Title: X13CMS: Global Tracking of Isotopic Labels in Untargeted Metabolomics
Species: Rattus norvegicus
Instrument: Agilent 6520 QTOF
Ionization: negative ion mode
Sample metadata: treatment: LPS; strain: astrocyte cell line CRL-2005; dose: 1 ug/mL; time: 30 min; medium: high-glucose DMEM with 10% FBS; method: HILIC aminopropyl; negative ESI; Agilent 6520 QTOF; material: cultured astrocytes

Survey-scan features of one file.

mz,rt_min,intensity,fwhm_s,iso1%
185.075,8.42,7.7e6,137,-
123.048,8.42,9.1e5,139,-
244.091,8.42,3.9e4,90,-
167.064,8.44,8.0e5,137,-
365.137,8.44,4.8e5,126,-
149.053,8.44,3.3e5,141,-
105.037,8.44,2.9e5,142,-
370.153,8.44,1.3e5,122,-
61.021,8.46,5.3e5,139,-
74.024,8.46,3.2e5,140,-
154.061,8.46,1.4e5,138,-
166.063,8.46,3.9e4,202,-
364.134,8.46,2.3e4,129,-
92.034,8.47,1.6e6,143,-
371.157,8.47,1.3e6,124,1
90.020,8.47,5.6e4,143,-
231.080,8.47,3.1e4,139,-
184.071,8.49,4.0e5,133,-
118.040,8.49,3.8e5,141,-
239.075,8.49,1.4e5,151,-
186.080,8.49,3.8e4,131,-
122.044,8.49,3.1e4,139,-
247.098,8.49,1.7e4,88,-
245.096,8.50,7.9e5,144,-
117.037,8.52,1.7e4,139,-
393.138,8.55,3.4e4,84,-
332.162,8.60,1.8e4,91,-
269.084,8.64,2.0e4,91,-
331.113,8.64,1.8e4,85,-
371.057,8.75,1.6e5,39,21
329.187,8.80,3.5e4,38,23
265.000,8.97,1.9e5,37,-
266.998,8.99,2.0e5,37,-
80.917,9.02,1.9e5,34,-
258.980,9.02,3.6e4,37,-
78.919,9.03,1.8e5,35,-
260.980,9.03,3.9e4,36,-
372.135,9.16,2.4e4,83,-
350.153,9.24,2.3e6,56,-
344.133,9.25,4.3e5,56,17
351.150,9.25,3.1e5,58,-
349.149,9.27,1.1e5,56,-
352.152,9.30,6.5e4,58,-
346.143,9.31,2.4e4,63,-
261.081,9.46,2.1e4,84,-
211.080,9.50,3.0e4,28,-
147.044,9.53,5.1e4,60,-
376.148,9.53,2.9e4,43,-
246.078,9.53,1.8e4,60,-
165.073,9.56,2.9e5,58,-
164.070,9.61,2.7e6,58,-
329.151,9.66,2.5e4,28,23
260.058,9.80,1.9e4,55,-
248.074,9.93,6.0e4,110,-
61.989,10.02,6.0e4,152,-
465.161,10.05,1.6e4,55,-
303.143,10.13,3.3e4,59,26
302.153,10.18,2.9e5,67,-
296.133,10.22,5.9e4,74,-
279.080,10.22,4.0e4,62,-
139.983,10.28,2.5e4,51,-
255.130,10.39,2.4e4,68,-
118.072,10.53,1.6e4,84,-
335.119,10.71,3.1e4,65,-
116.071,10.77,2.1e6,104,6
334.125,10.77,2.8e5,67,-
336.122,10.77,2.1e4,65,-
212.058,10.80,2.9e4,114,-
333.118,10.80,1.7e4,76,-
328.107,10.86,6.6e4,74,17
287.102,10.89,2.4e4,66,-
319.075,10.93,2.5e4,51,-
176.038,11.07,2.3e4,71,-
244.031,11.07,1.6e4,76,-
150.039,11.11,4.6e4,70,-
148.043,11.14,1.0e6,68,-
46.997,11.16,4.1e4,74,-
374.116,11.19,3.7e4,61,22
390.161,11.33,2.5e4,60,24
378.147,11.35,8.0e4,56,-
193.066,11.35,5.4e4,60,-
352.131,11.35,2.0e4,47,-
372.128,11.38,2.4e4,66,-
192.065,11.43,4.4e5,54,-
389.163,11.43,1.5e5,56,-
383.143,11.44,3.9e4,60,-
135.030,11.46,2.1e5,32,-
430.155,11.46,1.8e4,42,-
203.081,11.49,7.2e5,53,-
136.038,11.49,1.7e4,27,-
299.069,11.52,1.6e4,63,-
204.084,11.54,8.7e4,54,-
429.152,11.54,6.6e4,43,-
407.169,11.55,4.3e4,38,28
121.029,11.66,2.6e4,54,-
158.080,11.85,1.7e4,67,-
160.043,11.89,2.3e4,51,-
166.017,11.99,4.6e4,49,-
94.980,12.16,5.0e4,213,-
207.068,12.19,2.7e4,263,16
255.230,12.22,7.5e4,363,-
356.131,12.33,1.9e4,62,-
155.000,12.41,4.7e4,294,-
242.174,12.44,5.5e4,44,17
175.041,12.44,2.4e4,224,-
285.098,12.44,1.7e4,261,-
283.261,12.51,3.8e4,361,-
124.991,12.55,1.7e4,41,-
316.143,12.63,4.6e4,54,-
59.014,12.72,4.0e5,360,-
112.985,12.72,1.8e4,205,-
283.111,12.76,5.4e4,40,-
261.129,12.79,2.6e4,39,14
130.062,12.82,2.6e5,114,6
359.116,12.83,2.9e4,29,-
310.124,12.85,7.8e4,52,14
141.016,12.85,2.3e4,134,7
179.054,12.91,4.7e5,78,7
188.019,13.01,1.6e4,48,7
240.078,13.05,4.8e4,83,26
239.075,13.15,5.4e5,82,-
88.040,13.79,1.3e5,118,-
216.034,13.82,4.7e4,80,-
299.103,13.83,1.7e4,65,-
297.106,13.87,5.0e4,60,-
690.310,13.87,2.1e4,61,-
217.028,13.90,2.2e5,76,-
166.037,13.91,1.2e5,71,-
168.034,13.91,4.1e4,69,-
215.031,13.93,6.8e5,76,-
218.032,13.94,1.6e4,72,-
355.064,13.96,2.1e4,70,-
418.108,14.01,1.9e4,93,19
192.065,14.02,2.4e4,84,-
178.049,14.21,5.6e4,67,-
114.055,14.37,6.6e4,65,-
597.298,14.41,2.8e4,13,30
96.969,14.63,2.0e4,108,-
786.520,14.63,1.6e4,18,50
448.302,14.65,5.3e4,15,28
484.279,14.66,2.3e4,16,32
345.084,14.85,2.5e4,43,19
176.041,14.85,1.9e4,19,-
307.109,14.87,7.1e4,49,-
343.086,14.87,5.8e4,41,-
34.970,14.87,5.4e4,100,-
389.122,14.87,3.4e4,45,-
174.044,14.87,2.5e4,18,-
251.057,14.87,2.4e4,23,17
36.967,14.88,2.5e4,94,-
221.051,14.91,2.6e5,57,2
247.039,14.91,7.5e4,52,13
261.054,14.93,2.7e4,54,15
475.180,15.04,1.6e4,10,20
150.885,15.07,5.8e4,13,-
558.590,15.07,2.0e4,11,-
92.928,15.08,5.3e5,14,-
94.925,15.08,3.4e5,14,-
132.011,15.08,7.5e4,10,7
270.796,15.08,6.6e4,13,-
152.882,15.08,5.9e4,13,-
96.921,15.08,5.7e4,14,-
210.840,15.08,3.7e4,14,-
444.670,15.08,3.2e4,12,-
500.631,15.08,2.6e4,11,14
384.715,15.08,2.1e4,12,-
446.667,15.08,2.0e4,12,-
268.799,15.10,1.0e5,13,-
266.802,15.10,6.2e4,13,-
502.628,15.10,3.7e4,11,12
326.757,15.10,3.1e4,13,-
560.586,15.10,3.0e4,11,20
208.843,15.10,2.9e4,13,-
442.673,15.10,2.8e4,12,-
328.754,15.10,2.7e4,13,-
272.793,15.10,2.1e4,13,-
386.712,15.10,2.1e4,12,-
212.837,15.10,1.9e4,13,-
154.879,15.10,1.9e4,13,-
324.760,15.10,1.7e4,12,-
181.964,15.10,1.7e4,18,-
794.418,15.12,2.0e4,11,-
796.414,15.12,1.8e4,11,-
792.422,15.12,1.6e4,11,-
89.024,15.13,3.7e4,22,-
273.124,15.15,9.7e4,8,27
102.956,15.16,3.3e4,7,-
314.890,15.16,2.2e4,6,-
316.887,15.16,1.9e4,6,-
292.843,15.16,1.7e4,5,-
185.074,15.18,2.7e4,36,-
256.932,15.18,2.2e4,8,-
258.929,15.18,1.6e4,8,-
127.000,15.19,6.9e4,9,4
214.014,15.19,1.7e4,6,-
338.934,15.21,3.5e4,8,8
420.936,15.21,3.0e4,8,10
291.005,15.22,2.8e4,9,9
502.939,15.22,2.4e4,8,12
584.941,15.22,2.3e4,9,17
